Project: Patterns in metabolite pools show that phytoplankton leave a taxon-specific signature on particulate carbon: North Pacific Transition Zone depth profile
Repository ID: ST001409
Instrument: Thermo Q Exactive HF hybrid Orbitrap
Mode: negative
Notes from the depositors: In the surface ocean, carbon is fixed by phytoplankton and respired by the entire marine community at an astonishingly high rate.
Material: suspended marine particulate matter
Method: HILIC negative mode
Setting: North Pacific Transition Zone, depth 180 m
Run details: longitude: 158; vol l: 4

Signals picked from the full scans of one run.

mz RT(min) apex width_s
61.987 0.08 1.3e7 4
96.969 0.08 8.5e6 4
107.035 0.08 6.8e6 4
80.964 0.08 5.8e6 4
83.024 0.08 5.0e6 3
68.013 0.08 3.2e6 4
98.966 0.08 2.9e6 4
145.051 0.08 2.6e6 3
136.051 0.08 2.1e6 5
122.035 0.08 1.8e6 3
131.035 0.08 1.7e6 3
82.029 0.08 1.7e6 4
78.918 0.08 1.6e6 4
96.987 0.08 1.4e6 5
95.024 0.08 1.2e6 5
98.024 0.08 1.1e6 4
159.067 0.08 9.3e5 4
157.051 0.08 9.0e5 4
94.913 0.08 8.6e5 4
171.067 0.08 8.0e5 4
99.019 0.08 7.2e5 3
173.046 0.08 7.1e5 4
111.019 0.08 6.3e5 4
137.035 0.08 6.3e5 3
96.008 0.08 5.2e5 4
74.024 0.12 6.1e5 5
116.928 0.13 4.3e7 3
134.894 0.13 1.4e7 5
117.928 0.13 5.0e6 5
136.891 0.13 4.3e6 5
114.933 0.13 2.4e6 5
283.265 0.13 2.1e6 3
255.233 0.13 1.9e6 100
178.902 0.13 1.9e6 5
244.875 0.13 1.5e6 5
135.894 0.13 1.5e6 6
138.910 0.13 1.3e6 5
88.039 0.13 1.3e6 3
99.925 0.13 1.1e6 7
118.926 0.13 1.0e6 5
284.868 0.13 8.2e5 5
96.969 0.15 3.7e6 8
98.966 0.15 1.3e6 7
60.008 0.16 3.8e6 7
80.964 0.18 2.2e6 94
80.011 0.18 2.0e6 25
60.967 0.20 5.7e5 10
73.028 0.20 5.0e5 31
61.995 0.23 1.1e7 582
60.992 0.24 7.8e8 581
60.008 0.26 3.2e6 100
87.044 0.28 6.8e5 266
114.935 0.29 2.9e6 42
60.983 0.34 1.3e6 23
60.870 0.34 8.7e5 14
206.047 0.34 5.4e5 63
103.039 0.35 1.6e6 20
106.040 0.45 1.6e6 9
61.017 0.49 6.5e5 6
60.983 0.59 1.1e6 12
100.985 0.63 1.6e6 4
103.039 0.66 1.7e6 19
100.985 0.70 1.4e6 41
60.967 0.70 1.0e6 10
61.001 0.74 1.3e6 76
114.935 0.82 2.5e6 6
94.980 0.82 1.5e6 44
60.983 0.91 1.2e6 20
60.870 0.91 8.0e5 4
103.039 0.97 1.7e6 28
106.040 0.99 3.8e6 4
83.024 0.99 1.7e6 4
107.035 0.99 7.9e5 7
109.040 0.99 7.1e5 6
60.870 1.07 8.0e5 16
114.935 1.10 2.4e6 9
60.983 1.11 1.1e6 18
61.017 1.11 5.6e5 14
60.983 1.19 1.0e6 4
114.935 1.27 2.5e6 5
60.870 1.27 6.0e5 7
61.001 1.34 1.2e6 16
106.040 1.36 1.1e6 5
60.870 1.40 6.4e5 10
60.967 1.42 8.1e5 4
106.040 1.45 3.6e6 3
107.035 1.45 1.0e6 6
132.056 1.45 5.7e5 9
265.148 1.48 6.1e5 5
94.980 1.50 1.6e6 153
103.039 1.51 1.7e6 13
114.935 1.59 2.5e6 21
115.076 1.61 5.8e5 22
103.039 1.62 1.7e6 32
199.170 1.64 8.0e5 7
187.054 1.67 1.7e6 5
162.982 1.68 7.0e5 4
171.139 1.70 1.7e6 5
186.154 1.71 1.1e6 5
114.935 1.73 2.6e6 5
372.245 1.73 6.8e5 6
157.123 1.76 6.0e6 5
172.139 1.76 2.7e6 5
60.983 1.76 1.2e6 18
61.001 1.85 8.2e5 8
356.250 1.85 5.7e5 7
143.107 1.87 3.0e6 6
114.935 1.88 2.5e6 9
156.012 1.95 2.1e6 365
106.040 1.96 2.9e6 5
107.035 1.96 8.2e5 5
61.017 1.98 6.9e5 12
60.983 2.01 9.7e5 6
129.091 2.01 9.0e5 6
106.040 2.02 3.3e6 4
132.056 2.02 5.0e5 10
83.024 2.04 9.0e5 6
214.071 2.04 8.5e5 285
114.935 2.15 2.6e6 18
103.039 2.19 1.7e6 14
138.019 2.21 9.2e5 5
61.115 2.22 9.1e5 56
60.870 2.22 8.7e5 13
115.076 2.24 3.1e6 5
91.021 2.27 4.0e6 5
60.982 2.27 6.8e5 10
237.125 2.30 1.1e6 5
100.960 2.30 6.2e5 5
103.039 2.31 1.7e6 9
60.967 2.31 1.1e6 6
61.017 2.33 8.2e5 5
60.983 2.36 1.2e6 23
61.017 2.45 6.4e5 7
106.040 2.48 3.8e6 4
83.024 2.48 9.9e5 4
107.035 2.48 8.7e5 5
114.935 2.51 1.8e6 15
75.008 2.51 1.1e6 24
60.870 2.57 8.4e5 11
60.008 2.63 3.1e6 72
60.983 2.66 1.1e6 18
96.969 2.66 1.0e6 26
60.870 2.69 7.2e5 8
103.039 2.71 1.8e6 34
106.040 2.74 2.9e6 5
107.035 2.74 7.3e5 4
109.040 2.74 5.5e5 10
114.935 2.75 2.7e6 15
96.959 2.75 1.0e6 71
60.983 2.81 1.1e6 9
61.002 2.81 6.7e5 5
60.982 2.86 8.8e5 7
106.040 2.91 1.9e6 5
60.870 2.91 7.9e5 14
83.024 2.91 7.5e5 5
96.969 2.92 7.1e5 26
96.959 2.98 1.4e6 178
60.983 3.00 1.1e6 7
124.991 3.06 1.1e6 10
103.039 3.18 1.6e6 7
60.983 3.18 1.2e6 16
60.870 3.18 8.1e5 10
106.040 3.19 1.5e6 6
60.870 3.23 7.9e5 10
60.967 3.30 8.6e5 5
61.017 3.30 8.2e5 6
80.964 3.35 2.6e6 9
114.935 3.38 4.6e6 39
337.907 3.38 3.1e6 63
60.983 3.38 9.5e5 5
123.901 3.38 7.5e5 62
203.869 3.38 6.8e5 14
214.833 3.38 6.4e5 13
96.969 3.38 5.0e5 7
116.934 3.39 2.0e6 44
205.867 3.39 6.6e5 12
212.835 3.39 5.1e5 14
339.905 3.42 1.4e6 63
103.039 3.45 1.5e6 31
60.983 3.45 1.1e6 16
60.983 3.50 7.9e5 4
212.075 3.59 1.8e7 568
61.115 3.59 8.5e5 13
60.870 3.59 8.1e5 7
107.035 3.62 5.1e5 4
60.983 3.64 1.1e6 6
169.069 3.71 5.4e5 7
106.040 3.77 2.8e6 6
83.024 3.79 1.1e6 5
107.035 3.79 7.0e5 7
109.040 3.79 5.5e5 6
96.969 3.87 5.8e5 31
248.974 3.88 1.6e7 368
60.870 3.88 8.6e5 8
114.935 3.88 6.6e5 12
60.983 4.00 1.3e6 22
60.870 4.05 6.7e5 6
103.039 4.08 1.5e6 15
106.040 4.14 2.0e6 4
60.967 4.14 9.0e5 10
